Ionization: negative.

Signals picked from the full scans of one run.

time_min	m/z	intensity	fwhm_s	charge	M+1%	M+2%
5.47	402.802	4.7e0	10	-	-	-
5.49	306.782	1.0e1	9	-	-	-
5.51	217.831	6.1e0	13	-	-	-
5.53	137.013	1.1e1	15	-	-	-
5.53	517.710	3.0e0	8	-	-	-
5.54	104.928	5.1e0	6	-	-	-
5.58	190.887	1.0e1	11	-	-	-
5.59	246.862	1.3e1	6	-	-	-
5.59	214.833	7.1e0	8	-	-	-
5.59	450.683	4.1e0	8	-	-	-
5.61	102.942	1.6e1	4	-	-	-
5.63	115.921	1.1e1	23	-	-	-
5.66	401.806	7.1e0	13	-	-	-
5.66	112.983	4.1e0	6	-	-	-
5.70	302.787	1.1e1	11	-	-	-
5.70	184.891	7.1e0	9	-	-	-
5.70	436.046	6.1e0	8	-	-	-
5.71	219.837	8.1e0	9	-	-	-
5.75	146.933	1.2e1	5	-	-	-
5.80	176.851	1.8e1	10	-	-	-
5.81	757.236	9.1e0	8	-	-	-
5.83	250.942	1.8e1	12	-	-	-
5.85	305.790	1.3e1	5	-	-	-
5.87	137.009	1.5e1	10	-	-	-
5.87	299.797	5.1e0	7	-	-	-
5.88	240.866	1.0e1	5	-	-	-
5.88	184.893	7.1e0	11	-	-	-
5.88	361.727	4.1e0	7	-	-	-
5.90	270.867	1.0e1	12	-	-	-
5.90	312.794	5.7e0	5	-	-	-
5.92	246.859	9.1e0	6	-	-	-
5.92	214.835	5.1e0	8	-	-	-
5.92	429.807	5.1e0	7	-	-	-
5.93	320.752	8.1e0	9	-	-	-
5.95	301.796	9.7e0	7	-	-	-
5.95	340.860	7.5e0	16	-	-	-
5.95	318.761	6.1e0	15	-	-	-
5.95	112.986	5.1e0	32	-	-	-
6.02	187.890	7.1e0	11	-	-	-
6.02	154.944	4.1e0	12	-	-	-
